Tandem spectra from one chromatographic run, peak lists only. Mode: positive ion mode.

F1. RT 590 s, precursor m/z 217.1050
{"peaks": [[217.106, 999], [180.106, 75], [178.991, 49], [109.917, 74], [89.095, 54]]}

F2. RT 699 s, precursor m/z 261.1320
{"peaks": [[261.130, 999], [253.125, 34], [247.808, 31], [241.034, 31], [240.913, 30], [239.914, 30], [235.871, 35], [213.788, 32], [213.230, 35], [209.007, 32], [203.897, 32], [201.139, 34], [191.888, 32], [174.996, 36], [159.970, 30], [154.001, 30], [84.955, 30], [68.923, 35]]}

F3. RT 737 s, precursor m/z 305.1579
{"peaks": [[305.156, 999], [303.271, 44], [303.208, 60], [302.906, 65], [302.269, 63], [247.893, 71], [237.881, 68], [174.885, 81], [172.099, 83], [96.864, 84], [92.058, 84], [57.008, 68], [55.003, 58]]}

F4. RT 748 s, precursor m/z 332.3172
{"peaks": [[332.315, 999], [330.139, 53], [323.075, 83], [314.776, 64], [314.304, 55], [310.265, 51], [303.855, 56], [284.292, 618], [283.778, 60], [274.168, 79], [274.105, 53], [268.038, 56], [250.037, 61], [148.845, 55], [139.950, 78], [121.030, 79], [121.015, 48], [47.902, 56]]}

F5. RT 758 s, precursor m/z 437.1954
{"peaks": [[437.194, 999], [435.261, 135], [415.204, 71], [393.893, 83], [377.122, 73], [369.807, 82], [340.795, 64], [337.836, 69], [336.112, 69], [313.711, 61], [310.255, 82], [232.111, 92], [231.109, 69], [223.127, 62], [219.064, 66], [217.177, 66], [197.794, 82], [128.967, 73]]}

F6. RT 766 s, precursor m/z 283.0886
{"peaks": [[283.086, 999], [267.200, 72], [260.919, 79], [258.056, 61], [256.090, 122], [255.090, 275], [249.182, 59], [247.244, 66], [245.850, 59], [233.931, 61], [226.200, 84], [207.179, 82], [189.053, 69], [177.110, 72], [133.084, 59], [125.162, 55], [73.107, 56], [64.992, 70]]}

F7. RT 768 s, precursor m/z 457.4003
{"peaks": [[457.399, 999], [415.987, 68], [409.780, 79], [398.349, 89], [398.314, 122], [394.905, 80], [389.352, 79], [380.310, 77], [329.106, 84], [295.248, 75], [217.066, 91], [214.056, 75], [173.076, 250], [159.083, 89], [149.154, 89], [116.070, 176], [114.051, 70], [112.070, 68]]}

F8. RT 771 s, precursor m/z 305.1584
{"peaks": [[305.155, 999], [303.138, 83], [263.947, 81], [260.801, 77], [245.888, 94], [238.999, 106], [204.065, 71], [195.909, 73], [190.880, 92], [187.846, 108], [178.210, 90], [166.983, 71], [134.061, 90]]}

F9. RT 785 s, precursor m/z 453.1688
{"peaks": [[453.164, 999], [450.116, 71], [360.153, 62], [322.149, 79], [317.675, 65], [307.991, 56], [305.161, 54], [241.164, 57], [240.156, 113], [239.161, 560], [224.998, 74], [191.921, 68], [173.071, 68], [155.067, 68], [149.940, 56], [114.057, 71]]}

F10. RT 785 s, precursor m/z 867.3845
{"peaks": [[599.080, 33], [587.007, 36], [457.153, 34], [456.181, 95], [455.162, 160], [454.171, 308], [453.168, 999], [439.418, 30], [425.688, 36], [425.010, 45], [405.170, 32], [371.278, 30], [365.422, 32], [295.135, 32], [291.766, 36], [255.270, 39], [61.985, 36], [50.013, 36]]}

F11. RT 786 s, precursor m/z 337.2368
{"peaks": [[337.233, 999], [335.309, 48], [335.211, 50], [313.915, 55], [294.888, 47], [293.243, 60], [272.319, 56], [270.309, 47], [265.297, 64], [240.166, 53], [239.155, 117], [216.749, 45], [189.236, 57], [172.856, 41], [153.123, 40], [139.959, 46], [98.888, 52]]}

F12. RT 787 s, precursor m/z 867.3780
{"peaks": [[754.692, 21], [496.759, 22], [456.164, 23], [455.167, 150], [455.049, 23], [454.169, 288], [453.167, 999], [453.051, 23], [451.815, 21], [438.190, 23], [437.191, 20], [435.434, 20], [417.372, 24], [397.182, 21], [328.211, 26], [214.163, 27]]}

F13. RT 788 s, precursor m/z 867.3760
{"peaks": [[806.099, 33], [507.047, 42], [456.174, 45], [455.445, 33], [455.174, 132], [454.169, 486], [453.166, 999], [452.891, 33], [437.190, 75], [424.863, 39], [409.892, 41], [402.228, 51], [355.031, 40], [347.147, 41], [343.272, 41], [305.266, 40], [304.265, 40], [94.925, 40]]}

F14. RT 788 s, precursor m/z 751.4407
{"peaks": [[688.856, 48], [687.593, 46], [656.993, 42], [482.850, 41], [438.198, 117], [437.193, 284], [386.976, 43], [339.253, 60], [338.237, 234], [337.235, 999], [337.152, 37], [300.797, 35], [274.208, 57], [214.811, 46], [180.895, 42], [122.154, 35], [76.972, 39], [63.018, 35]]}

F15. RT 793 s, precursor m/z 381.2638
{"peaks": [[381.261, 999], [373.213, 19], [360.070, 18], [358.957, 22], [347.273, 20], [340.975, 22], [337.840, 20], [323.856, 18], [320.900, 20], [263.155, 19], [253.115, 20], [247.157, 19], [231.220, 19], [216.772, 21], [207.133, 22], [173.079, 30], [171.063, 119], [158.880, 24]]}

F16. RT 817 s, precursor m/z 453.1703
{"peaks": [[453.165, 999], [443.708, 88], [436.340, 66], [434.330, 51], [426.797, 53], [374.972, 73], [355.102, 60], [319.316, 54], [274.979, 81], [171.043, 66]]}

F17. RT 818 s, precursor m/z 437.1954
{"peaks": [[437.194, 999], [421.352, 76], [418.243, 68], [398.381, 105], [398.254, 105], [396.718, 69], [383.311, 72], [381.329, 102], [357.365, 130], [338.099, 68], [303.117, 103], [269.864, 98], [265.248, 69], [261.016, 72], [206.194, 76], [203.176, 74], [191.170, 74], [135.125, 90]]}

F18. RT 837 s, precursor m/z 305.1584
{"peaks": [[305.156, 999], [303.140, 246], [302.922, 45], [286.160, 55], [278.339, 56], [265.138, 46], [261.035, 59], [254.157, 66], [241.152, 42], [239.162, 46], [238.003, 64], [233.288, 62], [220.888, 56], [188.148, 66], [187.869, 45], [183.873, 60], [155.104, 50], [148.026, 52]]}

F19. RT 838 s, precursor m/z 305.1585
{"peaks": [[305.157, 999], [303.293, 27], [303.140, 248], [302.905, 27], [281.928, 32], [280.866, 33], [279.915, 27], [267.128, 32], [241.170, 27], [237.110, 33], [229.158, 25], [225.879, 31], [224.875, 32], [181.946, 28], [180.892, 27], [150.985, 29], [102.036, 29], [51.052, 31]]}

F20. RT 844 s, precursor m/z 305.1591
{"peaks": [[305.156, 999], [303.141, 84], [286.146, 121], [262.958, 67], [245.722, 63], [241.021, 72], [239.162, 62], [226.891, 81], [178.869, 79], [177.063, 74], [172.862, 67], [153.145, 63], [149.027, 76], [133.028, 91], [96.880, 72]]}

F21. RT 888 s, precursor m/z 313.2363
{"peaks": [[313.235, 999], [311.276, 63], [311.188, 71], [311.138, 48], [296.100, 57], [295.099, 61], [294.257, 51], [293.973, 51], [292.998, 61], [284.134, 58], [257.154, 46], [189.017, 51], [171.006, 71], [124.908, 49]]}

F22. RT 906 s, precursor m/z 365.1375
{"peaks": [[365.138, 999], [363.253, 44], [362.309, 47], [362.244, 42], [356.401, 53], [345.211, 55], [342.192, 39], [339.998, 45], [307.848, 41], [294.964, 47], [243.096, 45], [239.991, 49], [226.951, 45], [225.082, 49], [194.113, 38], [158.968, 37], [151.081, 51], [123.117, 37]]}

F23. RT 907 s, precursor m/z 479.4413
{"peaks": [[479.439, 999], [477.410, 93], [463.407, 71], [463.336, 71], [462.437, 201], [461.502, 70], [461.427, 253], [453.226, 72], [421.362, 88], [380.349, 84], [322.329, 109], [321.325, 103], [321.108, 71], [277.079, 74], [184.884, 74], [177.125, 74], [126.019, 85], [125.114, 75]]}

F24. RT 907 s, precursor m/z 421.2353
{"peaks": [[421.238, 999], [419.331, 80], [419.270, 127], [419.231, 69], [419.185, 80], [382.168, 88], [344.331, 69], [307.367, 82], [241.173, 98], [238.916, 108], [221.056, 78], [141.082, 94]]}

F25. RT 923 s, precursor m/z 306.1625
{"peaks": [[306.162, 999], [300.841, 306], [288.126, 229], [266.725, 207], [244.065, 218], [240.768, 246], [236.981, 295], [219.998, 235], [214.221, 207], [208.030, 262], [189.160, 267], [177.185, 355], [161.133, 235], [149.025, 431], [126.866, 213], [108.146, 278], [80.935, 251], [68.027, 251]]}

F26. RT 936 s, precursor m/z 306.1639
{"peaks": [[291.074, 417], [286.167, 428], [272.076, 428], [271.066, 472], [262.836, 395], [255.881, 428], [251.929, 450], [247.079, 428], [221.990, 417], [218.861, 505], [205.880, 450], [170.842, 494], [156.951, 428], [150.023, 505], [149.099, 395], [149.025, 999], [130.922, 472], [122.018, 472]]}

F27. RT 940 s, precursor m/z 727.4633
{"peaks": [[727.463, 999], [725.943, 53], [725.873, 56], [685.729, 59], [685.443, 99], [643.754, 62], [578.291, 61], [497.340, 64], [446.854, 65], [445.735, 61], [420.901, 70], [348.149, 53], [311.040, 88], [301.141, 64], [293.905, 59], [237.034, 65]]}

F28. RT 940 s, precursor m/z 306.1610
{"peaks": [[306.158, 757], [301.034, 242], [296.103, 268], [278.180, 247], [270.928, 311], [255.890, 306], [247.172, 242], [241.201, 220], [210.925, 215], [177.174, 226], [157.173, 215], [157.123, 263], [149.024, 999], [148.045, 263], [141.132, 290], [121.087, 311], [100.010, 220], [60.067, 301]]}

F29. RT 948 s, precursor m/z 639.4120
{"peaks": [[639.406, 999], [637.363, 32], [637.263, 29], [611.296, 32], [594.961, 30], [560.408, 32], [553.296, 57], [541.855, 33], [504.719, 30], [347.162, 29], [344.719, 37], [329.355, 39], [297.176, 35], [259.122, 31], [226.952, 30], [199.100, 28], [170.099, 39], [139.068, 29]]}

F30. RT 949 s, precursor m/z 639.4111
{"peaks": [[639.407, 999], [636.459, 31], [617.047, 32], [599.445, 26], [567.711, 26], [555.106, 24], [553.274, 25], [466.052, 25], [459.185, 31], [443.872, 31], [358.233, 36], [355.031, 24], [351.313, 28], [346.158, 25], [310.848, 27], [227.957, 35], [214.117, 28], [186.085, 25]]}

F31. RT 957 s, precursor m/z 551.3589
{"peaks": [[551.356, 999], [529.106, 19], [528.974, 21], [481.146, 21], [475.083, 21], [465.247, 34], [407.430, 21], [355.417, 18], [348.272, 21], [303.134, 40], [298.808, 26], [292.106, 25], [235.981, 19], [230.924, 22], [186.087, 18], [173.082, 26], [171.066, 24], [129.984, 19]]}

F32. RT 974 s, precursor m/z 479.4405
{"peaks": [[479.440, 999], [477.425, 102], [464.433, 142], [462.434, 179], [461.431, 331], [460.431, 93], [423.376, 97], [422.358, 94], [421.358, 91], [345.140, 86], [309.799, 88], [226.146, 78], [225.137, 113], [214.204, 110], [210.117, 82], [173.076, 121], [125.106, 142], [99.062, 83]]}

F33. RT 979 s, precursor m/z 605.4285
{"peaks": [[605.421, 999], [602.587, 85], [569.899, 87], [566.900, 98], [535.701, 81], [472.822, 85], [466.189, 113], [367.189, 94], [349.044, 104], [306.832, 77], [303.148, 89], [300.858, 92], [299.848, 85], [268.973, 87], [260.004, 117], [195.013, 89], [184.881, 77], [173.080, 170]]}

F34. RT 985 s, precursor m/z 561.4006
{"peaks": [[561.397, 999], [559.370, 52], [556.466, 55], [556.095, 75], [517.265, 64], [503.337, 58], [501.414, 59], [478.146, 62], [463.327, 51], [412.745, 59], [408.394, 51], [359.239, 51], [191.141, 61], [188.102, 51], [184.875, 51], [171.118, 67]]}

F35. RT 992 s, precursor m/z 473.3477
{"peaks": [[473.343, 999], [471.315, 74], [471.239, 74], [470.373, 70], [454.014, 78], [443.005, 57], [421.375, 72], [401.311, 64], [323.129, 54], [275.822, 58], [261.222, 57], [211.003, 61], [200.964, 57], [198.144, 61], [158.980, 87]]}

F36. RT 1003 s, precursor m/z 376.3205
{"peaks": [[376.318, 999], [374.293, 54], [372.775, 45], [335.918, 45], [330.936, 62], [327.689, 58], [319.319, 44], [311.132, 71], [306.892, 53], [305.158, 44], [293.029, 42], [289.215, 44], [267.724, 43], [262.907, 46], [221.107, 43], [220.894, 50], [195.127, 46], [98.989, 54]]}

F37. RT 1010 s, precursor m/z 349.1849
{"peaks": [[349.184, 999], [335.280, 71], [295.189, 57], [294.106, 68], [281.910, 57], [275.247, 60], [219.058, 65], [161.065, 73], [149.135, 54]]}

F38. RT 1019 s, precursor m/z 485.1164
{"peaks": [[485.113, 999], [482.808, 67], [482.421, 59], [482.301, 60], [468.357, 69], [429.049, 55], [424.371, 63], [418.394, 75], [374.895, 59], [373.102, 65], [338.323, 60], [323.748, 70], [302.926, 80], [294.817, 59], [291.946, 57], [211.186, 53], [133.106, 63], [101.859, 67]]}

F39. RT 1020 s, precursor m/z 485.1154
{"peaks": [[485.114, 999], [483.306, 39], [482.396, 54], [482.284, 39], [466.375, 32], [460.313, 30], [441.306, 30], [374.908, 30], [349.321, 31], [344.812, 30], [319.117, 32], [295.936, 30], [222.154, 33], [217.048, 33], [206.973, 33], [192.095, 39], [178.986, 29], [110.929, 33]]}

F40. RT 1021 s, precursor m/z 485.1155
{"peaks": [[485.116, 999], [483.275, 24], [482.802, 24], [482.285, 27], [466.388, 21], [457.014, 21], [441.294, 27], [435.767, 21], [430.701, 22], [398.819, 26], [382.401, 26], [347.259, 29], [310.301, 23], [300.721, 28], [298.086, 21], [199.089, 23], [159.804, 26], [143.011, 21]]}

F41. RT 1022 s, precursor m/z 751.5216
{"peaks": [[751.520, 999], [749.704, 68], [748.991, 68], [748.931, 91], [686.758, 70], [685.439, 86], [681.937, 96], [676.703, 63], [621.610, 95], [492.330, 61], [441.285, 75], [430.928, 80], [367.808, 65], [307.782, 86], [291.243, 73], [174.078, 81], [142.022, 61], [120.095, 63]]}

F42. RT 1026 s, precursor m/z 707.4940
{"peaks": [[707.493, 999], [705.472, 35], [620.543, 39], [576.824, 36], [563.501, 69], [455.343, 45], [399.220, 45], [337.233, 36], [296.278, 37], [278.141, 43], [272.264, 39], [265.962, 36], [264.258, 39], [250.097, 37], [230.000, 38], [227.952, 45], [226.956, 34], [143.032, 36]]}

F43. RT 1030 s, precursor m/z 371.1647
{"peaks": [[371.161, 849], [369.455, 400], [369.302, 440], [369.257, 559], [368.425, 999], [324.343, 380], [323.237, 350], [226.021, 460], [181.214, 360], [174.993, 430], [158.968, 380]]}

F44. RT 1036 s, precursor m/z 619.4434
{"peaks": [[619.439, 999], [616.824, 21], [616.502, 34], [614.804, 19], [599.392, 25], [587.330, 19], [577.383, 23], [550.809, 19], [549.120, 24], [507.077, 22], [477.003, 21], [467.380, 18], [425.306, 22], [409.135, 25], [354.019, 32], [263.252, 34], [235.129, 24], [134.864, 19]]}

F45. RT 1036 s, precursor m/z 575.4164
{"peaks": [[575.411, 999], [573.389, 52], [572.453, 32], [522.130, 27], [508.706, 29], [500.956, 36], [485.780, 32], [481.665, 29], [471.299, 27], [447.902, 34], [445.450, 27], [437.425, 32], [392.299, 34], [389.038, 26], [371.166, 33], [276.189, 29], [266.063, 26], [223.062, 32]]}

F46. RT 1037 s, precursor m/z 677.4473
{"peaks": [[677.441, 999], [635.400, 78], [603.228, 82], [588.633, 78], [544.541, 82], [539.033, 73], [537.488, 426], [469.910, 95], [443.822, 86], [428.362, 96], [374.314, 82], [313.268, 75], [307.223, 80], [293.203, 89], [268.277, 106], [226.946, 80], [109.105, 87], [93.053, 89]]}

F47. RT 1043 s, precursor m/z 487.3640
{"peaks": [[487.360, 999], [471.213, 17], [449.529, 12], [445.689, 17], [422.347, 14], [372.940, 17], [357.784, 15], [342.332, 13], [338.663, 12], [337.152, 12], [329.210, 14], [313.270, 19], [245.086, 14], [227.921, 19], [224.187, 13], [209.189, 15], [138.175, 14], [134.820, 14]]}

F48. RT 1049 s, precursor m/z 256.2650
{"peaks": [[256.264, 999], [254.149, 55], [239.932, 58], [239.142, 83], [216.117, 68], [189.061, 67], [129.986, 62], [125.093, 59], [116.109, 126], [80.871, 65], [54.993, 76]]}

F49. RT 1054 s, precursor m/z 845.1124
{"peaks": [[845.107, 999], [842.515, 91], [807.959, 87], [789.096, 83], [710.095, 79], [654.735, 89], [597.766, 81], [543.784, 94], [433.091, 76], [427.287, 91], [409.051, 77], [349.153, 77], [311.260, 119], [233.183, 81], [227.078, 94], [208.220, 76], [158.975, 74], [137.129, 108]]}

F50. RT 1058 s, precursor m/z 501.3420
{"peaks": [[501.340, 999], [499.594, 57], [499.335, 79], [470.380, 47], [457.345, 49], [439.093, 47], [419.408, 54], [362.938, 49], [316.166, 55], [301.809, 71], [254.149, 65], [226.952, 145], [221.878, 59], [221.152, 48], [194.999, 47], [182.895, 50], [173.077, 71], [135.107, 55]]}

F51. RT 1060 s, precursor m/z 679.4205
{"peaks": [[679.419, 999], [677.460, 94], [677.433, 66], [660.431, 48], [648.684, 48], [645.889, 48], [592.823, 50], [545.833, 51], [538.494, 184], [537.480, 193], [537.357, 51], [496.836, 56], [423.343, 53], [265.960, 57], [251.172, 72], [247.163, 52], [244.162, 62], [151.152, 51]]}

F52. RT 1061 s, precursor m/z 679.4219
{"peaks": [[679.417, 999], [677.434, 42], [676.986, 32], [673.992, 30], [664.572, 29], [645.483, 29], [629.015, 38], [539.498, 50], [537.495, 63], [490.230, 29], [467.957, 29], [430.477, 29], [370.887, 29], [313.288, 31], [311.294, 32], [301.176, 29], [153.135, 31], [132.987, 31]]}

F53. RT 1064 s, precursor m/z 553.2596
{"peaks": [[553.256, 999], [550.633, 41], [550.287, 35], [549.969, 34], [549.004, 34], [530.564, 38], [518.988, 34], [518.321, 35], [478.365, 33], [464.438, 32], [464.202, 38], [420.175, 32], [419.193, 45], [403.467, 50], [400.299, 32], [355.031, 33], [226.945, 34], [133.063, 37]]}

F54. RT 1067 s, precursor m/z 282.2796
{"peaks": [[282.280, 999], [267.122, 85], [265.258, 150], [264.178, 89], [259.078, 83], [247.239, 89], [231.948, 85], [226.216, 114], [203.142, 75], [191.177, 81], [185.128, 92], [167.137, 96], [155.147, 90], [149.006, 108], [129.991, 79], [122.062, 75], [115.076, 89], [112.119, 75]]}

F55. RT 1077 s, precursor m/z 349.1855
{"peaks": [[349.182, 999], [347.257, 44], [344.696, 67], [334.391, 52], [329.944, 61], [311.202, 55], [309.190, 45], [242.857, 68], [219.766, 43], [219.105, 67], [184.897, 64], [182.131, 42]]}

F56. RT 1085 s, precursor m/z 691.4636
{"peaks": [[691.460, 999], [687.654, 53], [687.511, 54], [631.387, 52], [604.509, 65], [603.384, 55], [555.377, 50], [549.483, 59], [517.917, 57], [335.203, 59], [329.088, 55], [327.991, 55], [279.276, 71], [257.967, 55], [184.886, 53], [162.898, 53], [150.125, 55], [133.099, 77]]}

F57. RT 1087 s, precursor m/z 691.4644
{"peaks": [[691.459, 999], [689.341, 61], [631.587, 58], [577.851, 58], [552.517, 59], [552.473, 67], [551.487, 68], [549.483, 127], [513.339, 62], [434.686, 59], [402.260, 64], [401.829, 55], [376.314, 92], [311.297, 59], [304.223, 58], [244.977, 84], [217.109, 70], [211.087, 55]]}

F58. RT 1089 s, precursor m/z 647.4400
{"peaks": [[647.434, 999], [645.732, 60], [645.573, 60], [644.676, 64], [614.401, 63], [610.328, 61], [604.041, 67], [559.223, 83], [478.144, 63], [371.152, 61], [362.926, 60], [294.172, 60], [265.136, 63], [244.166, 81], [217.119, 59], [203.778, 64], [145.910, 60], [56.954, 69]]}

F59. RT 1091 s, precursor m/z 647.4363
{"peaks": [[647.434, 999], [645.626, 72], [644.681, 50], [643.933, 43], [612.232, 50], [592.411, 42], [586.646, 46], [583.859, 42], [577.509, 57], [573.508, 54], [524.216, 47], [385.127, 50], [376.312, 48], [311.856, 53], [252.888, 97], [226.954, 51], [217.107, 47], [115.082, 48]]}

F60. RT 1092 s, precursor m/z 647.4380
{"peaks": [[647.433, 999], [645.478, 68], [645.408, 72], [643.499, 58], [639.003, 68], [565.334, 58], [466.319, 78], [442.863, 60], [427.279, 57], [346.988, 59], [343.992, 60], [295.190, 73], [258.166, 59], [212.136, 77], [209.192, 66], [202.106, 60], [151.149, 63], [90.026, 66]]}

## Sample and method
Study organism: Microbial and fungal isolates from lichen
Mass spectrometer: maXis
Study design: Microbial isolates (bacteria, fungi, cyanobacteria) were cultured from a Peltigera hymenina lichen on different agar media and extracted for LC-MS/MS. The data were co-networked with lichen scrape spectra to assign molecules to producer microbes.
Sample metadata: material: agar culture extract
Dataset: Lichen isolates
MassIVE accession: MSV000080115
